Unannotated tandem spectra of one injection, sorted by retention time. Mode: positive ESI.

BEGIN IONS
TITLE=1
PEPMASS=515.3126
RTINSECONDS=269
86.097 11
104.106 72
105.110 4
123.002 4
146.982 15
162.945 12
163.015 5
180.956 4
184.072 7
198.966 10
203.045 3
212.054 3
216.980 3
237.982 3
240.101 5
258.827 3
260.938 3
294.927 3
296.947 4
313.271 13
314.281 3
359.179 3
415.218 5
456.235 3
459.176 5
459.247 82
460.249 11
475.211 8
478.266 4
478.334 13
479.300 3
479.346 4
485.775 6
496.337 3
497.356 3
515.312 100
END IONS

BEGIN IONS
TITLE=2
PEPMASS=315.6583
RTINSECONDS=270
76.021 35
106.090 56
121.103 47
137.059 41
151.151 51
177.039 32
178.999 31
184.072 44
188.922 37
196.922 34
197.016 37
206.972 41
213.955 43
215.016 31
216.082 35
216.109 41
218.148 37
221.228 35
221.991 37
230.916 37
239.125 43
240.947 41
241.196 44
254.956 35
255.996 100
258.997 34
270.232 41
272.993 44
275.023 44
284.348 34
285.145 46
287.705 35
296.145 49
299.216 49
313.188 34
314.025 41
END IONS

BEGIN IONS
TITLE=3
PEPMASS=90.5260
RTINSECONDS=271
75.010 9
77.997 10
79.020 24
87.003 30
88.024 100
END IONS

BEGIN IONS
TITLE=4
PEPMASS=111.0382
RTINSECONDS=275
78.000 15
87.003 87
88.008 20
90.009 17
90.947 13
96.008 100
97.012 13
99.013 73
106.009 11
107.007 8
END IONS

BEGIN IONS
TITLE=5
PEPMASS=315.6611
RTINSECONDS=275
80.025 44
85.099 38
86.990 39
88.031 67
100.993 39
104.110 42
113.134 35
115.054 41
154.931 35
160.004 55
160.077 52
168.013 41
206.933 38
206.996 39
209.133 41
212.240 41
213.062 35
221.130 61
239.173 41
239.238 45
254.955 36
258.124 38
270.227 100
274.010 79
277.155 36
285.870 59
293.142 44
294.147 42
295.108 36
296.134 74
299.203 82
305.698 45
308.134 36
312.030 61
313.673 77
END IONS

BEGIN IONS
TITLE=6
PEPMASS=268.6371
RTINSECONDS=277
79.055 27
104.109 25
111.115 30
116.985 28
131.006 43
136.930 32
143.112 25
154.942 30
159.040 25
162.946 28
164.980 35
165.024 32
174.946 32
180.961 23
184.070 100
188.929 83
195.943 38
197.132 33
209.960 25
226.866 23
226.946 40
228.974 30
238.808 26
240.098 26
241.088 31
254.995 38
265.252 23
END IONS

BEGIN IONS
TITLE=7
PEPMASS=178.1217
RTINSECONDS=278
101.002 52
116.992 13
119.048 9
122.082 7
132.961 7
152.965 8
155.017 8
169.096 11
178.124 100
END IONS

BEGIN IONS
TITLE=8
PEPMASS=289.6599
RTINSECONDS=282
86.101 61
124.090 56
153.006 47
161.011 46
162.024 61
165.031 58
167.048 79
170.960 68
174.030 47
174.846 44
175.016 44
179.054 47
180.907 49
184.038 51
184.069 61
190.969 65
194.946 44
198.922 61
222.096 44
228.873 44
240.103 75
245.958 44
250.978 67
251.147 54
253.209 47
255.998 100
259.106 53
260.130 63
266.909 56
269.156 53
269.999 70
274.020 86
277.132 53
END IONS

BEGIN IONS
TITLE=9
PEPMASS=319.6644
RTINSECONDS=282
84.044 21
101.008 15
112.990 19
118.920 15
120.972 13
125.000 25
142.169 35
161.021 21
162.973 25
164.879 20
170.112 17
180.984 25
181.014 18
181.966 14
184.077 69
188.030 23
190.961 13
210.968 24
240.099 18
240.990 18
242.285 16
244.288 13
256.939 19
259.007 17
281.163 40
286.140 17
288.190 36
290.167 100
296.056 26
END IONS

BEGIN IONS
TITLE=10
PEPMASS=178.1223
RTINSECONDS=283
94.936 14
101.003 27
119.050 27
134.955 13
146.003 14
149.029 11
151.080 15
152.963 15
152.987 12
167.025 8
178.120 100
END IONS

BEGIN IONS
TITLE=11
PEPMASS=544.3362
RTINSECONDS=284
81.054 3
101.005 3
104.101 4
105.111 3
109.104 3
146.977 5
153.108 3
155.009 6
168.045 3
175.077 3
184.073 4
228.980 3
260.054 4
282.050 3
339.293 11
340.291 3
406.324 3
419.180 3
443.190 4
454.191 3
454.683 4
459.253 3
464.212 3
472.730 4
481.198 3
485.262 24
486.239 4
490.139 4
507.996 6
509.991 4
518.270 5
524.288 3
541.333 10
541.370 5
542.316 15
544.339 100
END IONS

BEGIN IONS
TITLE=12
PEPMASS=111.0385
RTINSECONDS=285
79.019 16
87.004 99
88.024 20
96.009 100
97.010 15
97.028 31
98.998 7
100.032 20
108.016 13
109.023 23
END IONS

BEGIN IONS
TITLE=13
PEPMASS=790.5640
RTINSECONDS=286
109.103 3
137.136 4
176.944 4
179.178 3
184.072 32
185.073 12
266.255 8
267.270 8
337.816 4
339.283 4
343.302 4
352.275 7
417.865 3
455.139 4
466.879 4
508.304 5
541.381 4
603.528 21
604.538 8
605.553 100
606.547 50
606.602 5
607.569 10
646.240 6
651.525 5
682.304 4
690.300 4
697.709 4
707.808 4
750.201 7
751.185 4
786.590 10
787.599 7
787.675 5
788.550 11
790.557 32
END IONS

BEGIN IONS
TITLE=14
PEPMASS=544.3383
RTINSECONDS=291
104.107 32
146.980 15
155.013 23
177.057 7
184.072 16
215.185 9
258.045 9
271.058 8
310.256 8
358.301 12
363.287 7
371.777 10
377.879 7
381.087 9
388.816 8
395.485 14
429.016 8
437.269 8
443.518 8
459.223 8
468.675 7
485.267 90
486.269 10
487.264 9
493.860 8
498.501 10
498.995 15
502.112 8
506.262 14
514.178 9
522.352 8
524.307 7
541.329 11
541.825 12
542.306 9
544.332 100
END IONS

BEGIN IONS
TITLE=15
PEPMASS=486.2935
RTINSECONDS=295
95.082 4
136.036 4
155.007 5
160.917 5
173.016 6
176.980 5
226.936 4
239.235 5
248.055 4
308.086 5
313.274 100
314.275 15
315.280 4
324.088 5
351.044 4
366.183 5
384.409 6
389.924 5
391.112 4
393.232 4
394.242 6
404.657 6
409.787 6
431.047 6
437.792 4
443.208 9
443.255 28
445.237 5
446.273 4
449.262 8
450.259 4
467.285 12
483.365 7
483.787 5
484.227 4
486.297 50
END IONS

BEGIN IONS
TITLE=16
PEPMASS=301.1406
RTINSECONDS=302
83.048 10
133.102 7
230.960 9
236.013 11
240.103 11
240.983 18
241.927 9
244.001 11
258.113 8
259.084 8
259.277 16
260.026 12
260.113 12
270.031 9
282.242 7
285.038 6
291.170 12
299.080 8
299.172 11
301.143 100
END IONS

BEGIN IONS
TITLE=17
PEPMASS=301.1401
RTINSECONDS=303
84.081 13
97.031 14
138.894 7
145.101 16
152.952 9
153.036 14
154.942 11
207.989 11
213.953 7
214.964 9
218.172 8
226.029 11
227.959 14
235.879 9
240.972 9
243.226 8
247.074 5
255.084 9
258.253 9
261.065 8
299.216 8
301.142 100
END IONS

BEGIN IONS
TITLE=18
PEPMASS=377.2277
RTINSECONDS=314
123.116 6
137.048 8
172.949 8
187.151 6
198.981 6
217.952 9
225.982 8
234.037 8
235.881 6
248.909 9
257.018 9
264.030 5
275.155 11
279.061 5
287.137 6
292.007 10
295.091 7
299.674 10
301.096 7
301.142 22
308.969 10
327.239 4
327.669 12
329.072 3
340.025 3
342.961 4
355.010 5
355.174 7
359.242 6
367.165 12
371.781 8
375.039 7
375.245 6
375.359 12
377.228 100
END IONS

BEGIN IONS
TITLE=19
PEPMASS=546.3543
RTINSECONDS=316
79.010 5
86.089 6
86.106 6
87.099 7
109.101 7
110.056 6
129.148 9
146.980 38
163.040 6
164.992 10
184.074 23
192.887 6
224.034 5
264.077 4
270.875 8
278.248 6
341.305 28
342.306 18
349.971 6
368.204 6
377.179 5
395.943 5
413.203 6
428.192 5
443.255 6
478.332 9
483.298 5
487.276 23
488.288 8
497.690 8
503.160 5
512.992 5
523.037 5
527.020 5
541.514 8
546.356 100
END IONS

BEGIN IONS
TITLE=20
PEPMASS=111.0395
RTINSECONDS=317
79.021 12
87.003 100
96.013 97
97.028 39
99.012 46
99.950 14
106.014 21
107.019 15
108.019 14
END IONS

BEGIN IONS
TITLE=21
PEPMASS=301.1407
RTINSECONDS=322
86.096 38
88.042 31
90.976 29
118.924 35
136.930 42
154.940 34
162.950 36
172.955 26
185.136 27
190.923 29
190.966 35
192.953 57
198.966 32
208.974 30
210.968 100
212.939 30
223.944 27
225.040 31
228.976 92
240.989 44
241.097 27
246.984 43
253.079 45
260.843 86
263.155 31
272.851 31
278.858 36
279.166 43
282.106 42
291.172 47
299.200 53
END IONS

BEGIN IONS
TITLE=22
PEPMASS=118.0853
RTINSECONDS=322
101.003 6
111.965 8
118.087 100
END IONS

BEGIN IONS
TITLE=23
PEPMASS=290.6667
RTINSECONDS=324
88.043 69
95.086 81
109.111 70
111.122 42
125.001 94
136.976 39
160.108 39
162.942 50
170.909 53
182.096 28
184.076 36
190.968 34
192.068 34
192.961 38
195.042 25
205.034 34
206.923 53
211.940 39
213.982 52
224.101 44
226.936 44
227.022 42
228.973 38
229.977 42
231.960 23
232.996 33
247.094 31
255.206 27
256.002 59
269.047 28
278.142 30
279.897 50
282.161 100
283.158 34
289.159 50
END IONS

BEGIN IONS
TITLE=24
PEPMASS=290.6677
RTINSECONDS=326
118.919 34
152.988 22
165.127 33
166.058 53
172.957 44
176.956 31
181.020 29
184.072 100
188.926 40
188.968 32
196.924 23
196.966 39
198.953 29
205.906 25
210.960 34
237.984 22
240.097 22
241.093 29
244.021 49
248.963 26
250.938 18
255.985 23
266.954 20
268.943 17
270.973 26
271.148 25
274.027 40
281.857 31
283.348 45
END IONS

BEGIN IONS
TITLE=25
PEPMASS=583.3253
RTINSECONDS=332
85.102 21
98.982 10
99.119 9
104.110 12
133.084 18
155.009 84
168.078 10
172.949 10
184.074 33
221.111 10
267.289 12
282.272 11
298.987 11
315.321 11
317.063 18
341.297 100
342.312 28
348.123 12
421.270 25
429.316 13
429.711 12
477.231 10
513.402 10
524.376 17
526.284 10
537.276 10
558.239 12
561.099 11
564.385 9
565.299 11
565.337 22
566.320 18
581.354 10
581.580 9
581.824 21
583.323 53
END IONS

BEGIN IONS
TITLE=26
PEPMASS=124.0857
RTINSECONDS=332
100.031 18
100.941 10
102.971 8
109.041 8
114.967 7
115.962 6
124.085 100
END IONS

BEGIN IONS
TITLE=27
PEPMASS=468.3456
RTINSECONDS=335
75.046 14
133.067 6
140.067 6
152.955 7
160.972 6
178.052 6
184.092 7
205.008 7
215.990 5
217.954 5
218.025 6
229.018 6
231.929 8
241.105 5
269.227 7
281.220 9
283.171 7
299.321 7
316.997 5
348.052 5
353.125 7
360.793 7
368.966 6
392.310 8
404.682 7
405.100 6
407.189 5
407.237 5
407.288 5
425.300 42
439.837 7
447.236 5
448.417 7
449.830 5
450.330 15
468.346 100
END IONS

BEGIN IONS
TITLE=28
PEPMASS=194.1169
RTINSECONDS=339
100.972 6
114.992 9
125.070 7
135.044 56
155.019 12
156.981 5
170.957 9
194.115 100
END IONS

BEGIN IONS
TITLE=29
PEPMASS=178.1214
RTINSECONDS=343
91.044 6
99.939 6
101.001 14
119.049 22
120.091 7
122.059 7
151.976 10
152.962 8
154.942 13
178.125 100
END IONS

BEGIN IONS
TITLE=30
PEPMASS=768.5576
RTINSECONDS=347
83.086 5
104.027 6
112.994 5
122.103 5
184.074 35
203.179 8
233.051 5
254.073 5
267.262 7
284.884 5
311.303 7
330.286 10
341.307 36
342.240 6
346.887 5
395.335 10
518.066 5
548.165 7
555.827 5
559.251 6
570.205 5
605.543 6
624.522 6
625.574 5
626.512 6
627.372 8
627.537 100
628.534 40
629.543 6
641.228 5
662.319 6
675.622 6
691.631 6
765.546 5
765.621 6
768.552 51
END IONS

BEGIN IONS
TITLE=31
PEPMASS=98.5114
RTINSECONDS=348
78.000 18
87.003 42
88.953 9
96.010 100
96.889 11
END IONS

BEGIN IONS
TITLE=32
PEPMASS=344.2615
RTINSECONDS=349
77.007 7
95.084 6
99.989 8
119.084 9
134.976 8
163.075 7
176.027 12
180.979 6
181.024 10
187.153 6
193.024 8
223.024 7
240.220 10
240.272 5
252.269 8
255.212 8
259.992 8
263.056 8
264.237 6
264.994 8
265.018 7
285.283 8
295.171 9
296.023 7
297.952 13
298.192 5
303.671 8
311.236 8
313.083 7
314.287 8
325.251 6
327.128 7
327.232 11
342.299 7
342.318 10
344.262 100
END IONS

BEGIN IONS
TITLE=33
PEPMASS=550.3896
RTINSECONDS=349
104.106 16
120.967 12
125.002 10
127.002 6
132.962 5
184.074 51
187.080 6
189.969 5
189.994 7
195.003 6
207.921 7
268.895 6
273.230 8
278.739 5
341.302 15
342.306 5
365.269 5
367.326 5
376.665 6
393.286 5
415.773 5
417.108 5
439.055 7
451.164 6
461.263 30
462.265 15
483.736 5
513.674 6
516.712 7
527.001 10
536.993 7
538.438 6
538.504 6
547.965 5
548.295 60
550.386 100
END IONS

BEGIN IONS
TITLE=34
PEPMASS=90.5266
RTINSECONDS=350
85.440 15
87.005 29
88.024 100
88.525 10
END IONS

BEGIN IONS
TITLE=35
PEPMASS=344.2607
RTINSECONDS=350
85.101 4
97.102 5
123.115 6
134.029 3
134.952 4
184.067 3
188.915 4
190.063 3
224.240 4
240.233 14
240.268 16
240.862 3
241.272 6
248.982 4
254.197 3
255.212 3
262.891 4
267.226 6
268.268 3
283.217 3
287.356 5
298.250 8
299.265 3
300.260 3
301.096 5
301.932 4
302.933 3
303.172 4
319.060 3
321.193 4
325.260 3
328.239 4
330.266 3
338.984 4
342.261 6
344.258 100
END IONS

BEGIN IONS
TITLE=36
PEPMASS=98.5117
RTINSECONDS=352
87.005 100
88.006 14
95.010 25
96.008 54
97.009 35
END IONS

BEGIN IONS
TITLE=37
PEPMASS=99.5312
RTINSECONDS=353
78.002 22
79.031 31
87.005 81
88.022 23
95.010 67
96.009 100
97.006 20
97.025 23
END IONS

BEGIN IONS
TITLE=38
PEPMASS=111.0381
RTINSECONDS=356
77.998 19
82.064 11
87.005 44
88.023 20
88.994 9
90.937 13
96.009 100
96.998 23
97.026 20
99.014 16
100.015 20
105.016 19
109.024 29
END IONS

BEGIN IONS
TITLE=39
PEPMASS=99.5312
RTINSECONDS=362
76.993 26
77.999 43
88.024 41
96.008 100
97.029 57
END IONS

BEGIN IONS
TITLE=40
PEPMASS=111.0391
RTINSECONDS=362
77.997 11
79.010 6
87.005 100
88.005 5
88.024 6
90.011 5
90.949 5
91.046 7
96.009 55
97.010 12
97.027 12
99.014 32
104.994 8
107.016 8
108.013 9
108.963 8
END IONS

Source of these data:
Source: Mus musculus
Acquired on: maXis
Data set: CalTech murine model autism study
